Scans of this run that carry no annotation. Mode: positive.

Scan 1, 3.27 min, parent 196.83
(55.39 : 499)
(73.58 : 506)
(83.02 : 211)
(87.46 : 100)
(87.48 : 210)
(133.31 : 88)
(196.73 : 98)
(196.75 : 337)
(196.78 : 219)
(196.83 : 999)
(196.86 : 90)
(196.88 : 129)
(196.91 : 328)
(196.93 : 97)

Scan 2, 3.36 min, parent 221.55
(73.59 : 172)
(83.02 : 64)
(87.46 : 32)
(87.48 : 76)
(184.02 : 33)
(196.75 : 101)
(196.78 : 61)
(196.83 : 340)
(196.88 : 65)
(196.91 : 107)
(202.15 : 160)
(202.24 : 575)
(202.32 : 150)
(221.55 : 999)

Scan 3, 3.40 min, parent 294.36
(73.58 : 144)
(83.02 : 70)
(87.48 : 74)
(184.24 : 39)
(196.75 : 95)
(196.78 : 86)
(196.83 : 345)
(196.88 : 63)
(196.91 : 102)
(202.15 : 167)
(202.24 : 579)
(202.32 : 153)
(221.55 : 999)
(294.31 : 485)

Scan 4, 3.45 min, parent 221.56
(73.59 : 172)
(83.01 : 63)
(87.46 : 31)
(87.48 : 60)
(196.75 : 95)
(196.78 : 92)
(196.83 : 326)
(196.86 : 39)
(196.88 : 73)
(196.91 : 108)
(202.16 : 139)
(202.24 : 590)
(202.32 : 143)
(221.56 : 999)

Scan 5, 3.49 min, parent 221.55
(73.58 : 178)
(83.01 : 61)
(87.48 : 57)
(87.50 : 40)
(90.27 : 39)
(196.75 : 104)
(196.78 : 85)
(196.83 : 337)
(196.88 : 72)
(196.91 : 90)
(202.16 : 149)
(202.24 : 564)
(202.32 : 162)
(221.55 : 999)

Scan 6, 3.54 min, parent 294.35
(73.58 : 153)
(83.01 : 57)
(87.48 : 64)
(90.27 : 28)
(139.04 : 24)
(184.05 : 28)
(196.75 : 95)
(196.83 : 346)
(196.91 : 112)
(202.24 : 563)
(202.59 : 29)
(221.55 : 999)
(225.21 : 29)
(294.33 : 475)

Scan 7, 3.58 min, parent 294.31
(73.58 : 64)
(73.58 : 126)
(83.02 : 65)
(87.48 : 70)
(196.75 : 98)
(196.78 : 84)
(196.83 : 323)
(196.88 : 56)
(196.91 : 90)
(202.16 : 139)
(202.24 : 579)
(202.32 : 152)
(221.55 : 999)
(294.33 : 466)

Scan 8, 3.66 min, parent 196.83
(55.39 : 478)
(73.58 : 148)
(73.59 : 471)
(73.59 : 128)
(83.02 : 147)
(87.48 : 194)
(89.88 : 92)
(184.29 : 102)
(196.75 : 306)
(196.78 : 240)
(196.83 : 999)
(196.85 : 107)
(196.88 : 171)
(196.91 : 315)

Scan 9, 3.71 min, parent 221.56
(73.58 : 65)
(73.59 : 140)
(73.60 : 68)
(83.02 : 57)
(87.48 : 64)
(196.75 : 97)
(196.78 : 82)
(196.83 : 339)
(196.88 : 58)
(196.91 : 110)
(202.16 : 149)
(202.24 : 592)
(202.32 : 144)
(221.56 : 999)

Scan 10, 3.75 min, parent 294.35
(73.58 : 149)
(83.02 : 60)
(87.48 : 64)
(100.33 : 32)
(126.73 : 30)
(196.75 : 105)
(196.83 : 340)
(196.91 : 109)
(202.15 : 159)
(202.24 : 575)
(202.32 : 134)
(221.56 : 999)
(250.80 : 28)
(294.32 : 480)

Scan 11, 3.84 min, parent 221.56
(73.58 : 78)
(73.58 : 119)
(73.58 : 98)
(83.02 : 62)
(87.48 : 69)
(196.75 : 96)
(196.78 : 65)
(196.83 : 334)
(196.87 : 52)
(196.91 : 94)
(202.15 : 148)
(202.24 : 570)
(202.32 : 151)
(221.56 : 999)

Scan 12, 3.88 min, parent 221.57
(68.57 : 26)
(69.09 : 26)
(72.58 : 30)
(73.58 : 133)
(75.08 : 26)
(83.01 : 50)
(87.48 : 75)
(184.09 : 35)
(184.31 : 37)
(196.75 : 89)
(196.83 : 338)
(196.91 : 105)
(202.24 : 572)
(221.57 : 999)

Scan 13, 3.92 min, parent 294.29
(73.58 : 176)
(83.01 : 38)
(87.48 : 52)
(147.03 : 30)
(178.37 : 26)
(196.74 : 100)
(196.82 : 343)
(196.91 : 97)
(202.15 : 170)
(202.24 : 577)
(202.32 : 146)
(221.56 : 999)
(260.91 : 26)
(294.31 : 494)

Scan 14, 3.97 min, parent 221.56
(73.58 : 46)
(73.59 : 155)
(83.01 : 61)
(87.48 : 73)
(196.70 : 37)
(196.74 : 104)
(196.78 : 86)
(196.83 : 334)
(196.88 : 65)
(196.90 : 103)
(202.15 : 168)
(202.24 : 578)
(202.32 : 159)
(221.56 : 999)

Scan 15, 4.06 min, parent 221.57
(73.58 : 92)
(73.59 : 92)
(83.02 : 57)
(87.46 : 39)
(87.48 : 66)
(196.75 : 98)
(196.78 : 100)
(196.83 : 346)
(196.88 : 64)
(196.91 : 120)
(202.16 : 139)
(202.24 : 574)
(202.32 : 131)
(221.57 : 999)

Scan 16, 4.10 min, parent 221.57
(73.58 : 154)
(83.02 : 48)
(87.48 : 81)
(196.75 : 91)
(196.78 : 80)
(196.83 : 353)
(196.87 : 53)
(196.91 : 103)
(202.15 : 156)
(202.24 : 580)
(202.32 : 156)
(221.54 : 49)
(221.57 : 999)
(221.60 : 61)

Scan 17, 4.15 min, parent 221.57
(50.55 : 25)
(62.30 : 26)
(63.62 : 28)
(73.59 : 161)
(83.02 : 70)
(87.48 : 75)
(125.99 : 23)
(196.74 : 97)
(196.82 : 340)
(196.90 : 111)
(198.20 : 27)
(201.66 : 25)
(202.24 : 575)
(221.56 : 999)

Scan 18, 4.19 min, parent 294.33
(73.58 : 49)
(73.59 : 123)
(83.01 : 56)
(87.48 : 72)
(93.15 : 26)
(183.98 : 27)
(184.34 : 38)
(196.75 : 107)
(196.83 : 324)
(196.91 : 98)
(202.24 : 579)
(221.57 : 999)
(272.21 : 26)
(294.35 : 422)

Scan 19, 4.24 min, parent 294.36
(73.59 : 130)
(83.01 : 59)
(87.48 : 78)
(196.74 : 97)
(196.78 : 78)
(196.82 : 341)
(196.87 : 55)
(196.90 : 101)
(202.15 : 142)
(202.24 : 570)
(202.32 : 152)
(221.57 : 999)
(294.34 : 443)
(294.37 : 130)

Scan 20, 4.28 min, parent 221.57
(73.58 : 145)
(73.59 : 40)
(83.02 : 66)
(87.48 : 78)
(87.50 : 37)
(196.75 : 115)
(196.78 : 81)
(196.83 : 334)
(196.88 : 49)
(196.91 : 114)
(202.16 : 171)
(202.24 : 588)
(202.32 : 163)
(221.58 : 999)

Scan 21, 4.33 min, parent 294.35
(83.01 : 50)
(87.48 : 64)
(196.74 : 94)
(196.77 : 87)
(196.79 : 44)
(196.82 : 323)
(196.87 : 47)
(196.90 : 101)
(202.15 : 158)
(202.23 : 568)
(202.32 : 164)
(221.54 : 51)
(221.57 : 999)
(294.36 : 374)

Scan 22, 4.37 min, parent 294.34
(83.02 : 54)
(87.48 : 70)
(196.74 : 102)
(196.78 : 79)
(196.82 : 315)
(196.87 : 52)
(196.90 : 110)
(202.15 : 157)
(202.24 : 570)
(202.32 : 142)
(221.57 : 999)
(221.62 : 42)
(294.32 : 170)
(294.35 : 412)

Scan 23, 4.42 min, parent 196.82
(55.39 : 466)
(73.58 : 115)
(73.59 : 318)
(73.59 : 289)
(83.01 : 183)
(87.45 : 98)
(87.48 : 216)
(87.50 : 126)
(90.32 : 94)
(196.74 : 259)
(196.77 : 254)
(196.82 : 999)
(196.87 : 179)
(196.90 : 303)

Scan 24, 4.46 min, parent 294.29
(73.57 : 156)
(87.48 : 67)
(196.74 : 93)
(196.78 : 92)
(196.82 : 335)
(196.87 : 51)
(196.90 : 91)
(202.15 : 162)
(202.24 : 573)
(202.32 : 161)
(221.57 : 999)
(294.25 : 66)
(294.30 : 478)
(294.34 : 75)

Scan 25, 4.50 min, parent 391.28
(149.02 : 134)
(196.74 : 90)
(196.78 : 74)
(196.82 : 338)
(196.87 : 64)
(196.90 : 93)
(202.15 : 146)
(202.23 : 568)
(202.32 : 164)
(221.58 : 999)
(294.30 : 77)
(294.33 : 449)
(332.07 : 181)
(361.18 : 45)

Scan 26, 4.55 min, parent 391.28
(149.02 : 152)
(196.75 : 101)
(196.78 : 106)
(196.82 : 333)
(196.87 : 57)
(196.90 : 103)
(202.15 : 151)
(202.23 : 565)
(202.32 : 149)
(221.57 : 999)
(294.35 : 153)
(294.38 : 428)
(332.07 : 190)
(363.94 : 41)

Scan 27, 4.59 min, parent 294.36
(73.59 : 157)
(83.01 : 70)
(87.48 : 73)
(184.37 : 44)
(196.75 : 104)
(196.78 : 81)
(196.83 : 338)
(196.88 : 80)
(196.91 : 102)
(202.15 : 167)
(202.23 : 578)
(202.32 : 147)
(221.57 : 999)
(294.37 : 478)

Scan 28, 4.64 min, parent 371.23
(133.09 : 82)
(196.74 : 83)
(196.77 : 79)
(196.82 : 319)
(196.87 : 53)
(196.90 : 83)
(202.15 : 156)
(202.23 : 567)
(202.32 : 158)
(221.57 : 999)
(221.61 : 49)
(294.37 : 409)
(327.20 : 55)
(332.06 : 176)

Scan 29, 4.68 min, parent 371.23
(133.09 : 41)
(196.74 : 103)
(196.77 : 86)
(196.82 : 325)
(196.87 : 55)
(196.90 : 96)
(202.15 : 151)
(202.23 : 570)
(202.32 : 143)
(221.57 : 999)
(294.32 : 417)
(332.05 : 195)
(361.19 : 44)
(363.94 : 36)

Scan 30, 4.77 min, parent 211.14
(73.59 : 273)
(83.02 : 108)
(87.45 : 65)
(87.48 : 123)
(87.50 : 78)
(183.15 : 182)
(196.74 : 197)
(196.78 : 135)
(196.83 : 584)
(196.87 : 93)
(196.91 : 178)
(202.15 : 261)
(202.23 : 999)
(202.32 : 268)

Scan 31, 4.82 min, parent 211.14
(73.60 : 232)
(83.02 : 117)
(87.46 : 76)
(87.46 : 72)
(87.48 : 119)
(183.15 : 247)
(196.75 : 158)
(196.78 : 160)
(196.83 : 542)
(196.88 : 99)
(196.91 : 181)
(202.15 : 220)
(202.23 : 999)
(202.32 : 245)

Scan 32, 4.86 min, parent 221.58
(73.58 : 159)
(83.02 : 63)
(87.48 : 79)
(144.11 : 27)
(184.30 : 45)
(184.67 : 29)
(188.17 : 26)
(196.69 : 30)
(196.74 : 100)
(196.82 : 331)
(196.90 : 106)
(202.23 : 546)
(210.21 : 25)
(221.57 : 999)

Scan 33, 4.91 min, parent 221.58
(73.57 : 46)
(73.58 : 168)
(83.02 : 61)
(87.48 : 75)
(184.38 : 35)
(196.74 : 108)
(196.77 : 90)
(196.82 : 341)
(196.87 : 65)
(196.90 : 93)
(202.15 : 147)
(202.24 : 586)
(202.32 : 144)
(221.57 : 999)

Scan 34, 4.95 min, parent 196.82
(55.39 : 492)
(63.60 : 81)
(73.58 : 359)
(73.59 : 94)
(83.02 : 207)
(87.48 : 180)
(90.33 : 74)
(116.84 : 79)
(170.90 : 66)
(184.38 : 89)
(196.57 : 85)
(196.75 : 293)
(196.83 : 999)
(196.91 : 318)

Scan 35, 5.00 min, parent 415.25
(133.09 : 80)
(196.74 : 99)
(196.78 : 86)
(196.82 : 334)
(196.88 : 42)
(196.90 : 111)
(202.15 : 157)
(202.23 : 587)
(202.32 : 179)
(221.58 : 999)
(294.37 : 458)
(327.20 : 51)
(332.06 : 190)
(371.23 : 53)

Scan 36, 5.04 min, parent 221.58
(73.60 : 170)
(73.60 : 53)
(83.01 : 65)
(87.48 : 85)
(196.74 : 95)
(196.77 : 93)
(196.82 : 330)
(196.84 : 61)
(196.87 : 62)
(196.90 : 124)
(202.15 : 165)
(202.23 : 581)
(202.32 : 160)
(221.58 : 999)

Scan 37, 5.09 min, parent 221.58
(73.59 : 92)
(73.60 : 124)
(73.60 : 47)
(83.01 : 67)
(87.48 : 70)
(196.75 : 91)
(196.78 : 100)
(196.83 : 329)
(196.87 : 64)
(196.91 : 104)
(202.15 : 142)
(202.23 : 577)
(202.32 : 136)
(221.59 : 999)

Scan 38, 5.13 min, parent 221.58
(66.43 : 25)
(73.60 : 133)
(83.01 : 59)
(87.48 : 74)
(92.47 : 26)
(105.78 : 25)
(147.71 : 26)
(184.32 : 31)
(185.09 : 25)
(196.82 : 317)
(196.90 : 104)
(202.23 : 569)
(202.67 : 25)
(221.58 : 999)

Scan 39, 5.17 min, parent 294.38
(83.02 : 65)
(87.45 : 42)
(87.48 : 64)
(90.36 : 30)
(196.77 : 98)
(196.82 : 342)
(196.90 : 93)
(202.15 : 166)
(202.23 : 579)
(202.32 : 168)
(221.58 : 999)
(234.39 : 25)
(285.80 : 27)
(294.38 : 454)

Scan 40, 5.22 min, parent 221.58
(73.59 : 133)
(83.01 : 58)
(87.46 : 33)
(87.48 : 77)
(93.76 : 25)
(138.04 : 27)
(140.95 : 31)
(183.73 : 30)
(184.39 : 40)
(196.75 : 100)
(196.83 : 351)
(196.91 : 100)
(202.23 : 579)
(221.58 : 999)

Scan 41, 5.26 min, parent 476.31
(196.74 : 118)
(196.77 : 94)
(196.82 : 336)
(196.87 : 60)
(196.90 : 98)
(202.15 : 161)
(202.23 : 574)
(202.31 : 141)
(221.59 : 999)
(294.34 : 53)
(294.39 : 479)
(294.44 : 46)
(332.07 : 187)
(361.44 : 38)

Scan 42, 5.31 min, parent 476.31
(196.74 : 96)
(196.77 : 75)
(196.82 : 322)
(196.87 : 65)
(196.90 : 104)
(202.15 : 163)
(202.23 : 567)
(202.31 : 152)
(221.57 : 46)
(221.59 : 999)
(294.34 : 450)
(332.05 : 174)
(371.23 : 53)
(415.25 : 64)

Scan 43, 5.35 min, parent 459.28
(196.74 : 87)
(196.77 : 88)
(196.82 : 324)
(196.87 : 53)
(196.90 : 86)
(202.15 : 153)
(202.23 : 558)
(202.31 : 156)
(221.58 : 999)
(294.35 : 456)
(332.05 : 178)
(361.25 : 50)
(363.94 : 43)
(415.25 : 56)

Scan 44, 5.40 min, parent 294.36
(73.59 : 162)
(83.01 : 61)
(87.48 : 79)
(184.18 : 28)
(196.74 : 94)
(196.82 : 344)
(196.90 : 96)
(196.97 : 29)
(201.80 : 26)
(202.15 : 151)
(202.23 : 575)
(202.31 : 152)
(221.59 : 999)
(294.36 : 480)

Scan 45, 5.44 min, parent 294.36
(73.59 : 180)
(83.02 : 61)
(87.48 : 74)
(196.74 : 110)
(196.77 : 83)
(196.82 : 338)
(196.87 : 74)
(196.90 : 106)
(196.92 : 49)
(202.15 : 167)
(202.23 : 581)
(202.32 : 163)
(221.58 : 999)
(294.34 : 495)

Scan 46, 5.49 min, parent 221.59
(73.58 : 98)
(83.01 : 55)
(87.45 : 40)
(87.48 : 58)
(91.51 : 27)
(125.92 : 24)
(137.70 : 26)
(142.99 : 25)
(183.93 : 25)
(196.74 : 111)
(196.82 : 337)
(196.90 : 98)
(202.23 : 569)
(221.59 : 999)

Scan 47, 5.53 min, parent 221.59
(73.58 : 57)
(73.59 : 128)
(73.59 : 61)
(83.01 : 58)
(87.48 : 64)
(196.74 : 105)
(196.77 : 62)
(196.82 : 336)
(196.87 : 67)
(196.90 : 101)
(202.15 : 148)
(202.23 : 588)
(202.31 : 144)
(221.59 : 999)

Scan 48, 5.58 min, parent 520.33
(196.75 : 91)
(196.78 : 73)
(196.82 : 312)
(196.91 : 98)
(202.15 : 153)
(202.23 : 575)
(202.32 : 148)
(221.60 : 999)
(294.33 : 475)
(294.36 : 105)
(309.19 : 69)
(332.06 : 183)
(415.25 : 95)
(459.28 : 110)

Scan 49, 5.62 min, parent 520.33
(196.74 : 94)
(196.77 : 84)
(196.82 : 337)
(196.90 : 120)
(202.15 : 152)
(202.23 : 579)
(202.31 : 159)
(221.60 : 999)
(294.29 : 72)
(294.36 : 409)
(294.39 : 104)
(332.05 : 185)
(415.25 : 59)
(459.28 : 96)

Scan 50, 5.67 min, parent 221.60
(73.59 : 89)
(73.60 : 121)
(83.02 : 68)
(87.48 : 75)
(196.74 : 95)
(196.77 : 89)
(196.82 : 329)
(196.85 : 37)
(196.87 : 56)
(196.90 : 106)
(202.15 : 155)
(202.23 : 571)
(202.31 : 146)
(221.60 : 999)

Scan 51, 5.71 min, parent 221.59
(73.59 : 140)
(83.01 : 59)
(87.48 : 47)
(184.40 : 37)
(196.73 : 36)
(196.74 : 94)
(196.77 : 91)
(196.82 : 339)
(196.87 : 50)
(196.90 : 90)
(202.14 : 158)
(202.23 : 579)
(202.31 : 126)
(221.59 : 999)

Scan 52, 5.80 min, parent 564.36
(196.74 : 93)
(196.77 : 88)
(196.82 : 345)
(196.87 : 70)
(196.90 : 99)
(202.15 : 136)
(202.23 : 580)
(202.31 : 131)
(221.58 : 999)
(221.61 : 73)
(294.35 : 474)
(332.05 : 178)
(503.31 : 82)
(564.59 : 60)

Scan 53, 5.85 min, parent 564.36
(196.75 : 107)
(196.78 : 71)
(196.83 : 330)
(196.86 : 60)
(196.88 : 79)
(196.91 : 76)
(202.14 : 165)
(202.23 : 584)
(202.31 : 152)
(221.60 : 999)
(294.35 : 455)
(332.07 : 171)
(459.28 : 77)
(503.30 : 110)

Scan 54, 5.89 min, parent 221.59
(73.58 : 48)
(73.59 : 127)
(73.59 : 78)
(83.01 : 57)
(87.48 : 58)
(196.75 : 106)
(196.78 : 78)
(196.83 : 326)
(196.88 : 55)
(196.91 : 102)
(202.14 : 159)
(202.22 : 573)
(202.31 : 153)
(221.60 : 999)

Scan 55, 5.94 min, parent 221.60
(73.59 : 156)
(87.45 : 45)
(87.48 : 70)
(184.41 : 40)
(196.74 : 73)
(196.78 : 81)
(196.80 : 42)
(196.82 : 348)
(196.87 : 46)
(196.90 : 95)
(202.14 : 140)
(202.23 : 579)
(202.31 : 138)
(221.60 : 999)

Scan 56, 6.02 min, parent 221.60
(73.59 : 128)
(83.02 : 49)
(87.48 : 61)
(196.74 : 117)
(196.77 : 96)
(196.82 : 346)
(196.87 : 47)
(196.90 : 113)
(202.14 : 140)
(202.20 : 42)
(202.23 : 572)
(202.25 : 46)
(202.31 : 122)
(221.60 : 999)

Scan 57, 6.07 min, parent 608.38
(196.74 : 105)
(196.77 : 99)
(196.82 : 334)
(196.87 : 74)
(196.90 : 100)
(202.14 : 150)
(202.23 : 562)
(202.31 : 149)
(221.59 : 999)
(294.30 : 88)
(294.34 : 400)
(332.05 : 190)
(503.30 : 71)
(564.66 : 68)

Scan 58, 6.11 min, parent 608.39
(196.75 : 96)
(196.78 : 95)
(196.82 : 330)
(196.87 : 69)
(196.90 : 86)
(202.14 : 146)
(202.23 : 579)
(202.31 : 162)
(221.60 : 999)
(294.37 : 452)
(312.13 : 45)
(332.06 : 181)
(361.47 : 43)
(564.64 : 49)

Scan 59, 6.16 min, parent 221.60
(73.59 : 119)
(73.60 : 51)
(83.02 : 60)
(87.45 : 36)
(87.48 : 74)
(196.74 : 98)
(196.78 : 80)
(196.83 : 324)
(196.88 : 92)
(196.90 : 93)
(202.15 : 168)
(202.23 : 580)
(202.31 : 155)
(221.60 : 999)

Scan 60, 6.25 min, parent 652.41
(196.74 : 96)
(196.77 : 73)
(196.82 : 336)
(196.87 : 65)
(196.90 : 98)
(202.15 : 137)
(202.23 : 552)
(202.31 : 148)
(221.60 : 999)
(294.35 : 479)
(332.07 : 171)
(547.34 : 42)
(564.27 : 41)
(564.66 : 68)

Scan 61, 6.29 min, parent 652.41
(196.74 : 103)
(196.77 : 87)
(196.82 : 342)
(196.85 : 56)
(196.87 : 65)
(196.90 : 98)
(202.15 : 177)
(202.23 : 573)
(202.32 : 160)
(221.60 : 999)
(294.30 : 433)
(312.13 : 56)
(332.07 : 201)
(591.36 : 48)

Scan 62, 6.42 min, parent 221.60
(52.89 : 28)
(64.99 : 24)
(69.32 : 28)
(72.98 : 24)
(73.59 : 154)
(83.01 : 59)
(87.48 : 56)
(95.65 : 29)
(102.94 : 26)
(196.74 : 88)
(196.82 : 327)
(196.90 : 114)
(202.23 : 586)
(221.60 : 999)

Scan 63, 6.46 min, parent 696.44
(196.74 : 102)
(196.77 : 97)
(196.82 : 326)
(196.87 : 73)
(196.90 : 102)
(202.14 : 155)
(202.23 : 562)
(202.31 : 143)
(221.61 : 999)
(294.32 : 55)
(294.36 : 476)
(312.13 : 46)
(332.06 : 179)
(564.69 : 59)

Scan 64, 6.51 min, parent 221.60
(73.59 : 131)
(73.59 : 68)
(83.02 : 60)
(87.45 : 33)
(87.48 : 74)
(196.74 : 111)
(196.77 : 77)
(196.82 : 320)
(196.87 : 50)
(196.90 : 108)
(202.14 : 165)
(202.23 : 576)
(202.31 : 148)
(221.60 : 999)

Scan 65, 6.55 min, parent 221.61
(58.61 : 27)
(73.59 : 128)
(74.68 : 34)
(83.02 : 52)
(87.48 : 62)
(90.35 : 31)
(153.76 : 26)
(184.35 : 33)
(196.74 : 84)
(196.82 : 336)
(196.90 : 107)
(202.15 : 138)
(202.23 : 569)
(221.60 : 999)

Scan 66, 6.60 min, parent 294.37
(73.58 : 159)
(83.01 : 65)
(87.48 : 77)
(90.10 : 27)
(98.67 : 23)
(173.13 : 30)
(196.74 : 100)
(196.82 : 329)
(196.90 : 90)
(198.74 : 24)
(202.23 : 589)
(221.60 : 999)
(237.78 : 23)
(294.34 : 484)

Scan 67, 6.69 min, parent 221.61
(69.43 : 30)
(73.59 : 149)
(83.01 : 61)
(87.45 : 43)
(87.47 : 68)
(196.74 : 109)
(196.77 : 85)
(196.82 : 346)
(196.87 : 51)
(196.90 : 124)
(202.14 : 153)
(202.23 : 576)
(202.31 : 157)
(221.60 : 999)

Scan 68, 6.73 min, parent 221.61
(73.59 : 136)
(83.02 : 54)
(87.45 : 49)
(87.48 : 61)
(196.72 : 38)
(196.74 : 115)
(196.77 : 75)
(196.82 : 347)
(196.87 : 47)
(196.90 : 108)
(202.15 : 145)
(202.23 : 579)
(202.31 : 150)
(221.61 : 999)

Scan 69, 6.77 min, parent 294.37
(73.59 : 165)
(83.02 : 59)
(87.48 : 67)
(196.74 : 89)
(196.77 : 79)
(196.82 : 318)
(196.87 : 58)
(196.90 : 114)
(202.15 : 144)
(202.23 : 596)
(202.31 : 150)
(221.61 : 999)
(294.36 : 468)
(294.40 : 66)

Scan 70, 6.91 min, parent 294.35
(73.59 : 59)
(73.59 : 145)
(83.01 : 64)
(87.48 : 70)
(196.72 : 52)
(196.74 : 75)
(196.77 : 75)
(196.82 : 340)
(196.90 : 101)
(202.14 : 153)
(202.23 : 580)
(202.31 : 154)
(221.61 : 999)
(294.37 : 440)

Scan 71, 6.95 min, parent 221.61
(73.58 : 104)
(73.59 : 83)
(83.02 : 58)
(87.48 : 64)
(196.72 : 40)
(196.74 : 94)
(196.77 : 82)
(196.82 : 335)
(196.87 : 63)
(196.90 : 97)
(202.14 : 160)
(202.23 : 574)
(202.31 : 154)
(221.62 : 999)

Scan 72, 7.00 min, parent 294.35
(73.59 : 132)
(83.01 : 58)
(87.48 : 73)
(196.74 : 98)
(196.77 : 89)
(196.82 : 345)
(196.87 : 75)
(196.90 : 106)
(202.15 : 160)
(202.23 : 587)
(202.31 : 159)
(221.61 : 999)
(294.27 : 48)
(294.35 : 439)

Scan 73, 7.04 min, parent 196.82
(55.40 : 455)
(65.37 : 86)
(73.59 : 230)
(73.59 : 369)
(83.01 : 167)
(87.48 : 259)
(87.50 : 94)
(196.69 : 130)
(196.73 : 89)
(196.74 : 316)
(196.77 : 248)
(196.82 : 999)
(196.87 : 169)
(196.90 : 314)

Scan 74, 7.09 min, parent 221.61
(73.59 : 117)
(73.59 : 69)
(83.02 : 60)
(87.48 : 61)
(87.50 : 41)
(196.74 : 99)
(196.77 : 74)
(196.82 : 343)
(196.87 : 59)
(196.90 : 111)
(202.15 : 165)
(202.23 : 565)
(202.31 : 147)
(221.62 : 999)

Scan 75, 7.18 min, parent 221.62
(73.59 : 163)
(83.02 : 59)
(87.48 : 64)
(184.39 : 37)
(196.74 : 93)
(196.77 : 109)
(196.82 : 340)
(196.85 : 42)
(196.87 : 70)
(196.90 : 99)
(202.15 : 151)
(202.23 : 553)
(202.32 : 171)
(221.61 : 999)

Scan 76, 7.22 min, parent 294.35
(73.58 : 117)
(83.01 : 60)
(87.48 : 80)
(196.74 : 95)
(196.77 : 89)
(196.82 : 346)
(196.87 : 46)
(196.90 : 111)
(202.15 : 151)
(202.23 : 577)
(202.32 : 158)
(221.61 : 999)
(294.33 : 427)
(294.37 : 44)

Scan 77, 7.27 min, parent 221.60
(73.59 : 68)
(73.60 : 101)
(73.60 : 33)
(83.01 : 52)
(87.48 : 83)
(196.74 : 100)
(196.77 : 85)
(196.82 : 323)
(196.87 : 61)
(196.90 : 99)
(202.15 : 165)
(202.23 : 562)
(202.32 : 159)
(221.60 : 999)

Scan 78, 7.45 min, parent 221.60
(73.58 : 125)
(83.01 : 57)
(87.48 : 64)
(113.89 : 23)
(128.58 : 27)
(135.80 : 28)
(139.94 : 22)
(184.23 : 38)
(196.74 : 100)
(196.82 : 319)
(196.90 : 90)
(202.23 : 570)
(202.73 : 27)
(221.60 : 999)

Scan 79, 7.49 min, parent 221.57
(73.59 : 139)
(83.01 : 61)
(87.48 : 77)
(87.50 : 38)
(196.74 : 103)
(196.78 : 100)
(196.82 : 337)
(196.87 : 63)
(196.90 : 97)
(196.92 : 39)
(202.15 : 175)
(202.24 : 579)
(202.32 : 152)
(221.58 : 999)

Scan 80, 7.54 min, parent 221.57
(73.57 : 180)
(83.01 : 52)
(87.45 : 39)
(87.48 : 67)
(196.69 : 40)
(196.74 : 91)
(196.78 : 93)
(196.82 : 326)
(196.87 : 77)
(196.90 : 94)
(202.15 : 173)
(202.24 : 581)
(202.32 : 164)
(221.57 : 999)

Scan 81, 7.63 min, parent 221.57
(73.59 : 171)
(83.01 : 77)
(87.48 : 65)
(184.27 : 44)
(196.75 : 115)
(196.78 : 88)
(196.83 : 357)
(196.88 : 55)
(196.91 : 106)
(202.16 : 130)
(202.24 : 598)
(202.32 : 157)
(221.53 : 39)
(221.56 : 999)

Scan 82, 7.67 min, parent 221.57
(73.59 : 147)
(73.59 : 54)
(83.01 : 58)
(87.48 : 66)
(196.75 : 103)
(196.78 : 83)
(196.83 : 339)
(196.87 : 83)
(196.91 : 85)
(202.16 : 136)
(202.24 : 569)
(202.32 : 158)
(221.55 : 66)
(221.58 : 999)

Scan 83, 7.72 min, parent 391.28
(149.02 : 289)
(167.04 : 39)
(196.75 : 81)
(196.78 : 81)
(196.83 : 328)
(196.88 : 81)
(196.91 : 93)
(202.16 : 147)
(202.24 : 570)
(202.32 : 144)
(221.59 : 999)
(294.35 : 476)
(312.13 : 48)
(332.03 : 185)

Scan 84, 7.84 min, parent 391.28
(149.02 : 253)
(167.03 : 64)
(196.75 : 116)
(196.78 : 88)
(196.83 : 346)
(196.88 : 66)
(196.91 : 107)
(202.16 : 157)
(202.24 : 560)
(202.32 : 145)
(221.60 : 999)
(294.30 : 55)
(294.34 : 496)
(332.03 : 186)

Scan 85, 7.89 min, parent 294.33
(73.59 : 141)
(83.01 : 64)
(87.48 : 75)
(127.53 : 24)
(144.91 : 24)
(174.92 : 27)
(181.67 : 26)
(184.25 : 33)
(196.75 : 95)
(196.83 : 328)
(196.91 : 112)
(202.24 : 572)
(221.60 : 999)
(294.35 : 447)

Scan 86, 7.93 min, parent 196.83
(55.40 : 456)
(73.58 : 130)
(73.58 : 356)
(73.59 : 304)
(73.59 : 113)
(83.01 : 223)
(87.45 : 96)
(87.48 : 188)
(90.29 : 100)
(196.75 : 284)
(196.78 : 237)
(196.82 : 999)
(196.87 : 170)
(196.90 : 276)

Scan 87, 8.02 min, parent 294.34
(73.59 : 108)
(74.74 : 26)
(83.01 : 48)
(87.48 : 70)
(89.43 : 26)
(159.53 : 25)
(184.17 : 27)
(196.75 : 83)
(196.83 : 328)
(196.91 : 89)
(202.24 : 579)
(221.61 : 999)
(225.54 : 23)
(294.34 : 384)

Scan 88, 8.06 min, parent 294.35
(73.58 : 166)
(83.01 : 74)
(87.48 : 64)
(196.75 : 127)
(196.78 : 82)
(196.83 : 339)
(196.88 : 70)
(196.91 : 104)
(202.15 : 147)
(202.23 : 583)
(202.32 : 151)
(221.61 : 999)
(294.34 : 479)
(294.37 : 57)

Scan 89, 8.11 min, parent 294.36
(73.59 : 178)
(83.01 : 56)
(87.48 : 78)
(196.75 : 107)
(196.78 : 79)
(196.83 : 323)
(196.88 : 61)
(196.91 : 110)
(202.15 : 170)
(202.24 : 583)
(202.32 : 168)
(221.60 : 999)
(294.35 : 508)
(294.39 : 51)

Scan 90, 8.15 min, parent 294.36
(73.59 : 161)
(80.35 : 28)
(83.01 : 73)
(86.04 : 28)
(87.48 : 67)
(93.84 : 30)
(148.22 : 31)
(184.25 : 28)
(196.74 : 112)
(196.82 : 350)
(196.90 : 111)
(202.23 : 579)
(221.61 : 999)
(294.36 : 488)

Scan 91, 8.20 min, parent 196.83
(55.40 : 464)
(73.59 : 466)
(83.01 : 157)
(87.46 : 102)
(87.48 : 198)
(87.50 : 102)
(184.04 : 94)
(196.70 : 97)
(196.75 : 292)
(196.78 : 268)
(196.83 : 999)
(196.86 : 88)
(196.88 : 232)
(196.91 : 307)

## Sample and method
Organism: Actinomycetes
Preparation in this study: Actinomycete culture extracts (ethyl acetate, DCM/MeOH and other fractions); UltiMate 3000 UPLC with Bruker Maxis Q-TOF, ESI.
Dataset: T ISH SEVEN STRAIN MODELLING
